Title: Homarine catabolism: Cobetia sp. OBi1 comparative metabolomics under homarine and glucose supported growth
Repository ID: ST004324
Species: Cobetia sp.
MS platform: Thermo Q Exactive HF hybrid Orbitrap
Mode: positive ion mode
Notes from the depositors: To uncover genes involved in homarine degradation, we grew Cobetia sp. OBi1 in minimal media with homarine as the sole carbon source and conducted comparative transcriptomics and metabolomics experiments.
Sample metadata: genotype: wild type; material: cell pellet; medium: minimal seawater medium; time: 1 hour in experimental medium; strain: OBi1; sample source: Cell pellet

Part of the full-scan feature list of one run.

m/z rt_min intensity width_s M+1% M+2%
151.097 7.47 1.5e4 7 - -
61.048 7.47 1.4e4 32 - -
213.094 7.47 1.3e4 12 - -
120.093 7.47 1.0e4 7 - -
60.058 7.48 5.2e4 4 - -
144.081 7.48 2.9e4 15 - -
520.355 7.48 2.4e4 23 - -
156.991 7.48 1.5e4 113 - -
207.124 7.48 1.4e4 20 - -
88.095 7.48 1.3e4 191 - -
193.095 7.48 1.2e4 9 - -
62.073 7.50 6.6e4 15 - -
141.113 7.50 3.0e4 54 - -
123.081 7.50 2.1e4 24 - -
204.123 7.50 1.5e4 14 - -
171.186 7.50 1.3e4 69 - -
291.272 7.50 9.0e3 29 - -
259.185 7.52 5.7e4 48 - -
157.061 7.52 4.0e4 22 - -
146.082 7.52 2.4e4 22 - -
146.060 7.52 2.3e4 15 - -
194.997 7.52 1.5e4 86 - -
116.985 7.52 1.5e4 28 - -
230.140 7.52 1.4e4 57 - -
172.097 7.52 1.2e4 17 - -
186.953 7.52 9.5e3 13 - -
191.089 7.53 6.3e4 18 - -
125.109 7.53 3.1e4 18 - -
310.044 7.53 1.5e4 65 - -
313.176 7.53 1.2e4 52 - -
154.134 7.53 1.1e4 19 - -
251.223 7.53 9.7e3 50 - -
85.051 7.53 8.9e3 7 - -
337.983 7.53 8.6e3 7 - -
113.000 7.55 1.8e4 17 - -
109.101 7.55 1.5e4 25 - -
193.134 7.55 1.4e4 32 - -
114.105 7.55 1.2e4 60 - -
113.060 7.55 9.0e3 4 - -
215.088 7.55 8.6e3 7 - -
147.080 7.55 8.2e3 20 - -
208.116 7.56 7.6e4 23 - -
211.108 7.56 1.8e4 47 - -
360.180 7.56 1.0e4 36 - -
115.076 7.56 9.5e3 29 - -
232.094 7.56 9.0e3 7 - -
187.037 7.60 1.9e4 14 - -
312.888 7.60 1.7e4 25 - -
508.791 7.60 1.1e4 19 - -
107.045 7.60 9.7e3 23 - -
239.149 7.60 8.4e3 21 - -
88.087 7.60 8.4e3 22 - -
273.089 7.60 7.6e3 21 - -
269.107 7.61 3.0e4 18 - -
135.030 7.61 1.9e4 18 - -
244.264 7.61 1.7e4 66 - -
123.080 7.61 1.1e4 8 - -
108.058 7.61 8.5e3 15 - -
114.987 7.63 1.5e4 25 - -
292.073 7.65 1.1e4 16 - -
342.177 7.65 8.2e3 14 - -
153.060 7.66 3.8e4 20 - -
327.141 7.66 1.3e4 21 - -
290.086 7.68 3.5e4 19 - -
153.041 7.68 1.4e4 16 - -
356.156 7.68 1.1e4 17 - -
330.141 7.68 9.1e3 17 - -
164.971 7.68 7.9e3 5 - -
106.053 7.70 3.6e4 12 - -
110.035 7.70 2.4e4 21 - -
153.054 7.70 1.4e4 15 - -
288.253 7.70 9.6e3 40 - -
151.087 7.71 9.0e3 30 - -
220.118 7.73 8.2e4 21 9 -
141.034 7.73 2.5e4 18 - -
605.744 7.73 2.0e4 25 - -
307.044 7.73 2.0e4 18 - -
310.890 7.73 1.8e4 29 - -
607.741 7.73 1.6e4 24 - -
603.746 7.73 1.4e4 27 - -
308.892 7.73 9.9e3 8 - -
148.039 7.73 8.2e3 15 - -
93.138 7.75 6.0e4 23 - -
138.043 7.75 2.2e4 21 - -
372.151 7.75 2.0e4 23 - -
123.081 7.75 1.4e4 6 - -
137.130 7.80 2.0e4 15 - -
184.072 7.80 1.8e4 19 - -
68.050 7.82 9.5e3 24 - -
186.953 7.82 8.0e3 5 - -
61.048 7.82 7.9e3 5 - -
138.136 7.83 6.4e4 20 - -
92.131 7.83 1.5e4 20 - -
123.081 7.83 1.5e4 17 - -
141.983 7.83 9.8e3 24 - -
193.095 7.83 9.0e3 18 - -
242.223 7.85 2.9e4 76 - -
120.056 7.85 2.5e4 15 - -
85.051 7.85 1.3e4 23 - -
114.066 7.85 1.1e4 46 - -
